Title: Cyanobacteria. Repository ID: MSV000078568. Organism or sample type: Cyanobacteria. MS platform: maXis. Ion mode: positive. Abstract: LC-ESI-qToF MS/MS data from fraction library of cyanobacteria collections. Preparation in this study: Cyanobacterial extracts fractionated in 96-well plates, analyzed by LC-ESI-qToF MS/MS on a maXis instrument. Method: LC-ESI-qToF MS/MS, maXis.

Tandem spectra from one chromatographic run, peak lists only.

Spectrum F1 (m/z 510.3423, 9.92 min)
142.940(10);158.965(6);188.113(7);201.167(5);235.131(5);256.303(6);266.890(6);269.070(8);302.142(5);345.256(7);347.794(5);372.177(6);381.332(6);393.357(5);406.206(6);422.307(6);431.010(7);464.514(8);468.353(6);492.550(5);494.543(5);499.357(5);506.601(6);507.310(9);507.359(5);507.395(5);508.581(100);510.350(76)

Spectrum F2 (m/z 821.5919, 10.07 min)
158.963(10);180.090(8);184.090(9);212.074(9);216.927(8);226.953(9);273.100(9);313.261(9);331.147(9);337.263(10);397.393(8);409.203(10);430.917(8);465.780(8);489.365(8);494.564(13);509.207(9);521.319(10);523.589(9);542.376(9);592.502(12);630.344(8);651.632(8);809.853(10);818.584(8);818.671(9);819.524(13);821.592(100)

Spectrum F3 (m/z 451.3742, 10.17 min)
111.062(6);171.030(5);239.146(5);250.036(5);259.114(5);334.829(7);383.823(6);389.340(4);407.856(6);408.314(5);413.261(21);413.336(4);414.265(10);448.275(5);449.196(4);449.778(5);451.376(100)

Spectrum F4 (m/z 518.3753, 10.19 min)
184.097(18);184.889(23);243.942(16);249.068(17);270.279(39);291.272(21);299.357(21);313.212(27);315.230(26);317.903(37);318.883(22);361.193(37);414.235(25);430.914(28);433.260(23);451.377(100);453.436(21);471.286(21);473.315(40);474.328(18);485.334(26);485.787(21);499.441(19);516.355(19);516.399(20);518.370(28)

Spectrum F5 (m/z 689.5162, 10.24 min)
135.116(9);158.050(12);158.966(10);174.951(9);200.952(9);226.954(26);315.233(8);395.257(8);420.814(10);420.897(13);456.305(10);467.365(9);492.274(9);495.303(9);498.888(9);507.200(12);535.270(9);556.763(8);598.038(8);673.738(9);684.724(10);686.398(8);686.470(9);686.555(8);686.922(10);687.443(8);687.544(9);689.515(100)

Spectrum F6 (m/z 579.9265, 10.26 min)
173.152(39);226.954(100);228.955(34);231.125(39);240.897(39);260.879(37);275.136(41);306.898(59);307.911(41);314.840(36);339.217(34);374.887(36);407.188(33);411.258(42);426.936(48);442.870(67);446.886(64);478.436(40);509.318(38);520.591(41);533.055(39);551.329(32);561.465(33);576.384(78);576.890(86);577.900(48);578.375(41);578.417(34)

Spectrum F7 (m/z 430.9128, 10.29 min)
133.090(5);141.139(8);158.965(5);161.022(6);184.885(8);188.096(6);207.089(7);226.951(100);227.952(11);275.202(6);281.117(8);294.949(10);309.279(6);311.294(10);320.858(5);331.168(5);356.265(5);362.928(5);391.239(5);415.345(8);416.380(6);419.831(7);428.288(18);428.386(6);428.727(6);429.162(6);429.272(16);429.318(22)

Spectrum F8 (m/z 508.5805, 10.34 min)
98.958(4);125.129(4);184.894(5);213.022(6);226.959(4);238.905(4);270.311(4);276.828(4);284.326(4);288.256(4);297.245(4);297.898(4);307.161(4);367.281(4);371.171(5);374.883(5);427.220(4);448.870(4);451.780(4);463.248(4);470.378(4);489.368(4);505.288(4);505.439(4);506.277(4);506.443(4);506.572(4);508.582(100)

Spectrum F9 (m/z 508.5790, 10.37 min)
186.891(4);256.300(7);263.906(4);282.309(4);284.296(4);285.327(4);302.203(6);306.901(4);313.274(4);320.854(4);345.210(4);346.684(4);349.777(4);370.147(4);374.883(4);393.170(4);397.209(4);427.265(4);429.333(4);441.312(4);456.824(4);462.152(4);467.189(5);475.810(5);498.924(4);506.344(4);506.567(5);508.581(100)

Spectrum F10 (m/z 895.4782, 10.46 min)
168.952(7);226.948(18);270.986(18);271.995(10);286.979(10);329.024(8);387.030(7);401.043(7);457.119(9);459.054(9);539.328(7);551.178(8);583.250(34);584.251(11);629.466(9);655.271(19);657.273(10);670.296(8);683.307(7);766.393(9);767.384(9);795.383(7);807.397(24);808.399(17);809.401(11);877.472(33);878.466(10);895.478(100)

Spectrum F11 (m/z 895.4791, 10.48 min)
270.985(20);301.211(9);329.027(12);387.031(11);401.050(7);459.049(11);471.128(8);480.540(6);583.249(35);584.257(13);585.251(8);629.472(7);639.245(8);655.273(16);656.271(10);669.279(17);711.342(10);725.353(7);766.397(6);795.384(15);798.394(7);807.392(21);808.397(21);877.469(42);878.474(13);879.473(8);893.625(7);895.479(100)

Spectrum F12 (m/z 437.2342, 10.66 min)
151.113(47);184.889(99);186.883(32);199.153(32);228.272(33);243.082(26);252.877(28);287.109(29);303.274(36);309.132(40);315.153(30);320.873(21);321.240(31);371.169(42);388.869(47);398.254(33);406.671(37);434.325(24);435.309(37);437.239(100)

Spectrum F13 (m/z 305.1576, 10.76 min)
106.093(7);174.143(6);205.052(8);207.140(8);245.113(6);247.145(6);278.301(6);285.182(6);303.111(6);303.143(12);303.235(6);305.158(100)

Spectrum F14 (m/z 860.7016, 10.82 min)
145.025(8);226.951(26);263.323(7);273.183(7);300.895(7);301.213(7);320.858(8);342.319(7);353.272(7);362.930(8);430.911(7);436.873(12);438.506(27);439.506(9);440.515(7);441.300(100);442.303(25);447.313(7);501.360(10);540.534(7);552.351(7);616.585(9);678.626(8);679.383(8);728.829(7);757.605(15);840.489(7);860.706(20)

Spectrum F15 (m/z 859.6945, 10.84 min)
158.963(24);176.103(10);181.042(11);226.950(23);243.937(12);252.873(16);303.236(11);315.147(11);357.778(13);362.936(10);378.273(14);422.871(11);438.502(61);439.158(13);439.502(22);440.509(27);441.302(100);442.302(36);443.297(17);448.348(11);461.364(14);462.378(11);575.431(11);757.600(12);759.595(14);856.851(15);857.520(13);859.698(31)

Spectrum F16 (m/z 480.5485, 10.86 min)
141.174(2);149.093(2);208.107(2);222.152(2);228.269(2);242.274(2);258.196(2);270.315(2);279.192(2);293.163(2);316.163(2);323.287(2);330.217(2);343.955(2);356.180(2);370.960(2);401.829(2);411.097(2);412.204(2);418.202(2);433.326(2);440.916(2);441.299(16);442.301(2);477.325(2);478.297(2);478.389(2);480.551(100)

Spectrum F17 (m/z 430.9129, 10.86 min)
49.021(8);139.144(10);144.103(8);144.979(9);149.026(11);158.966(34);159.958(7);182.894(7);184.886(13);187.164(8);226.952(100);227.065(8);227.953(8);232.122(10);259.114(7);268.211(7);309.279(9);311.297(17);320.867(10);329.270(10);361.431(10);362.200(8);362.930(11);371.155(9);386.972(8);428.233(8);429.183(10);429.243(11)

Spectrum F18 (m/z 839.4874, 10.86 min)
158.966(10);200.950(11);215.143(9);226.950(84);227.949(11);228.959(9);240.236(9);242.928(10);270.983(21);294.220(9);298.974(10);326.344(9);359.093(9);362.925(16);379.286(12);381.289(11);430.914(20);441.309(10);474.193(11);566.878(14);583.253(24);611.285(12);613.484(14);617.533(9);618.524(9);703.862(14);837.543(11);839.489(100)

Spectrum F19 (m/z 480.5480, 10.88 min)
121.029(2);127.152(2);160.968(2);173.076(2);232.179(2);242.286(4);243.244(2);243.290(2);256.312(2);288.922(2);294.326(2);298.912(2);358.383(2);373.305(2);390.766(2);396.757(2);411.000(2);434.337(2);441.296(12);442.305(8);443.321(2);444.810(2);477.306(2);478.201(2);478.312(3);478.381(3);478.785(2);480.549(100)

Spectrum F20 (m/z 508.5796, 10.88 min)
166.097(4);256.297(4);259.059(2);270.312(4);280.293(2);306.903(2);308.883(3);310.354(3);315.172(2);346.346(2);362.199(2);371.151(3);383.416(3);412.264(2);441.289(4);442.295(4);442.877(2);445.377(2);453.770(3);467.808(3);469.320(3);474.396(2);505.339(6);506.268(2);506.429(2);506.566(6);506.792(3);508.583(100)

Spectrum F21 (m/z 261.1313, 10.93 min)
162.092(6);190.975(4);202.136(5);232.865(5);259.113(10);259.210(5);259.277(9);261.131(100)

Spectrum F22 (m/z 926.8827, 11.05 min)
216.933(6);227.947(7);269.971(7);270.992(6);272.005(6);283.256(6);299.192(6);311.920(6);341.177(6);405.852(7);430.927(9);447.892(6);455.304(11);456.837(6);494.564(100);494.683(7);495.569(43);496.573(8);515.874(6);700.842(6);728.830(6);774.418(6);809.443(10);859.546(7);860.704(9);906.491(7);909.706(6);923.014(10)

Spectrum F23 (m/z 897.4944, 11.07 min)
158.971(11);226.950(27);242.985(13);270.984(26);281.944(11);285.817(11);329.022(18);405.915(12);423.279(13);442.872(11);465.281(12);479.738(13);480.540(15);495.565(20);500.125(12);529.159(11);530.119(15);566.888(12);583.246(12);655.270(14);662.322(12);731.792(11);796.394(12);817.139(13);855.410(12);894.609(15);895.601(18);897.499(100)

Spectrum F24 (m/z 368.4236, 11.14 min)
131.085(5);184.889(5);201.116(5);237.048(5);264.165(6);271.120(5);283.260(5);301.997(5);324.326(4);326.185(5);326.340(7);366.142(9);366.376(8);368.423(100)

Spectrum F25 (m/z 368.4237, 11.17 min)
184.893(9);197.987(8);282.308(5);320.873(8);325.320(7);328.212(7);340.157(8);350.333(7);353.207(6);366.138(12);366.366(7);368.428(100)

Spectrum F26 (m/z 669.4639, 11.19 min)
146.122(3);158.963(6);226.951(10);232.899(4);243.176(6);244.179(3);296.310(3);311.292(7);312.296(3);327.120(3);362.923(7);363.924(3);396.072(3);420.896(3);430.912(9);566.920(3);605.288(3);622.498(3);626.536(3);639.279(3);644.068(3);652.124(4);665.447(3);666.990(3);667.121(3);667.425(5);667.487(7);669.466(100)

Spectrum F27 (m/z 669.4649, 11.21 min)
106.947(3);132.989(4);138.101(3);158.958(5);159.983(3);174.943(4);226.948(12);232.902(3);302.221(3);312.282(3);336.944(3);362.927(5);430.919(10);464.848(3);494.586(4);504.103(3);532.850(3);559.580(3);567.902(3);599.402(3);627.498(3);633.710(3);649.692(3);660.184(3);666.438(3);667.013(3);667.403(5);669.463(100)

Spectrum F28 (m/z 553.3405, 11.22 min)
441.211(11);455.321(5);497.279(100);498.285(35);499.282(7);550.626(13);551.348(13)

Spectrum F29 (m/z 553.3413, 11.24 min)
441.221(11);497.280(100);498.284(43);499.287(16);550.628(24);551.357(13);551.461(5);551.625(7);551.829(6)

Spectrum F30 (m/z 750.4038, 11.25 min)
198.808(4);221.977(4);226.948(10);430.943(4);439.321(6);470.275(4);479.312(4);494.565(6);552.382(5);580.421(4);632.434(6);679.552(4);691.899(5);693.340(9);694.356(6);695.346(4);702.883(5);709.380(100);709.792(5);710.381(38);711.381(59);712.386(21);713.381(6);746.842(12);747.499(7);747.854(7);748.516(7);750.411(9)

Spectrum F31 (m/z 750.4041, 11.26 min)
226.953(15);494.564(4);693.348(6);695.353(5);696.354(4);709.382(100);710.386(64);711.383(54);712.389(25);746.854(4);747.517(6);747.850(6)

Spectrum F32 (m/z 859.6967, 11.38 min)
103.082(40);227.062(69);240.173(50);253.191(100);291.335(56);309.352(72);310.355(39);363.097(44);377.447(42);449.503(66);463.518(70);491.570(57);533.641(54);573.767(45);574.761(45);585.736(45);603.742(46);631.796(64);645.813(40);646.819(69);673.860(46);687.880(40);715.932(77);716.933(47);745.953(49);757.959(50);758.962(41);857.104(40)

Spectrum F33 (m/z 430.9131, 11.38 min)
159.042(17);171.216(5);227.061(100);228.069(7);253.007(6);295.082(6);308.336(6);345.365(6);363.100(5);428.475(7);428.514(5)

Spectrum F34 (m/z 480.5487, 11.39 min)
181.188(87);219.266(90);252.998(81);311.275(71);346.057(75);355.363(67);369.345(67);408.397(69);411.403(69);441.514(77);450.724(88);462.717(71);462.987(100)

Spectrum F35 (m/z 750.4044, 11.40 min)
709.723(100);710.726(51);711.724(52);712.727(17)

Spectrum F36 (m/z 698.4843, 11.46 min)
159.039(44);177.207(38);217.028(44);227.063(99);302.343(41);343.386(33);359.356(41);363.103(75);423.451(32);430.969(37);431.121(100);499.133(36);504.745(34);519.408(36);559.657(39);561.142(41);567.171(67);573.627(34);591.767(37);612.837(34);629.767(34);634.704(50);635.179(52);635.709(36);666.687(39);695.911(38);696.315(50);696.749(45)

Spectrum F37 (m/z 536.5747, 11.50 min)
130.058(53);143.006(62);159.041(46);177.214(66);201.046(56);259.287(43);276.293(51);276.929(44);335.730(52);364.107(47);385.366(52);387.350(40);416.318(66);454.012(59);470.021(41);491.478(49);491.659(55);494.778(45);505.044(41);508.786(52);514.613(45);517.897(46);532.647(43);532.886(45);533.615(51);534.049(53);534.625(41);534.818(100)

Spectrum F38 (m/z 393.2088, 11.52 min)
130.053(48);137.121(42);159.040(100);227.063(96);235.226(40);239.101(38);240.300(41);327.314(47);355.433(73);362.366(46);391.387(91)

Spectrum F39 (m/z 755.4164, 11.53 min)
695.684(8);710.729(41);711.724(100);712.726(59);713.732(26)

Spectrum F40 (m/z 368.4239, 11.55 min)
195.195(77);235.254(78);253.001(53);298.125(53);320.373(53);321.014(51);325.380(42);330.409(42);365.312(100);366.318(83)

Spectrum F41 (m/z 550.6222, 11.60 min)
127.068(7);159.005(8);227.014(7);228.113(6);259.083(6);297.196(6);318.859(7);331.283(6);337.189(7);339.712(6);354.077(6);368.346(6);419.862(6);441.422(7);465.379(7);481.319(6);481.383(12);508.666(100);509.672(16);523.371(6);526.134(9);534.638(12);546.499(6);547.521(8);548.701(10)

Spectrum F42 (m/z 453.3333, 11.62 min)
187.037(43);188.040(13);193.019(5);197.136(5);205.043(5);214.250(4);226.252(5);228.061(5);242.273(4);256.306(5);279.158(5);317.902(5);329.186(4);339.653(5);371.247(5);382.015(5);385.188(4);411.210(4);413.267(5);435.312(4);450.269(5);450.492(4);451.163(4);451.230(7);451.480(5);451.733(4);453.335(100)

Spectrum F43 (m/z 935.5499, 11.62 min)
158.965(30);226.952(63);294.938(21);311.299(18);362.929(39);373.109(17);402.307(17);465.281(18);494.565(27);503.247(79);504.248(36);519.247(17);520.252(33);566.885(23);578.240(19);606.292(25);607.258(38);659.361(28);660.792(18);693.284(27);709.371(22);770.879(19);865.502(49);866.503(22);867.485(24);933.496(23);933.699(19);935.555(100)

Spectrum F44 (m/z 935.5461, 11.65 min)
158.963(23);226.951(31);227.953(11);243.931(11);362.927(28);430.917(11);476.259(18);476.415(10);493.241(21);503.246(75);504.246(41);548.227(15);606.284(19);607.245(26);634.862(11);649.309(15);659.362(14);660.365(17);683.364(15);693.292(43);694.305(14);695.292(15);770.873(13);796.451(11);865.516(19);867.516(13);933.628(12);935.554(100)

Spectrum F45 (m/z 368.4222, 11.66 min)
128.157(8);130.161(7);183.101(7);232.977(8);252.873(7);270.317(8);291.736(8);301.166(8);329.124(10);366.139(25);368.424(100)

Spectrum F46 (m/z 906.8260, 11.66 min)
158.962(9);226.951(100);242.964(9);294.932(10);339.304(10);362.926(32);430.907(24);475.359(8);494.566(11);547.396(9);566.898(14);567.223(9);581.393(10);625.291(11);634.865(13);637.307(9);637.518(9);643.512(8);702.860(14);770.856(10);775.631(10);781.623(10);838.830(15);839.482(20);840.501(10);840.649(9);903.561(21);904.575(15)

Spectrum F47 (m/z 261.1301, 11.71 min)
165.087(7);190.978(6);193.046(6);259.017(6);259.075(5);259.169(5);259.302(7);261.131(100)

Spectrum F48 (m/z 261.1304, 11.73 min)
131.958(5);142.868(6);163.974(5);178.991(6);191.895(5);220.124(5);259.115(6);259.152(6);261.130(100)

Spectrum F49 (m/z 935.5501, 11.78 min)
226.951(14);362.923(4);452.519(5);475.245(6);478.278(6);503.242(72);504.247(34);505.253(8);520.246(10);521.250(6);563.263(6);566.885(4);580.265(4);589.236(6);606.283(9);607.253(30);608.262(10);627.298(4);693.291(53);694.289(23);831.537(6);865.506(9);866.515(6);868.518(4);903.524(5);904.526(5);933.699(5);935.547(100)

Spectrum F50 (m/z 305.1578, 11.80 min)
127.007(35);133.019(29);139.139(32);185.168(31);227.002(30);303.010(25);303.189(34);303.217(100)

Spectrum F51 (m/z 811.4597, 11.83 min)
146.189(24);227.060(33);253.905(12);270.825(12);271.119(18);301.359(17);312.194(12);329.187(19);330.190(18);331.386(12);431.123(28);465.536(13);523.714(12);551.582(12);555.488(45);556.500(28);583.536(100);584.538(30);585.554(17);586.534(18);586.737(13);635.803(13);745.847(13);770.643(13);809.001(14);809.450(20);809.841(24);809.918(29)
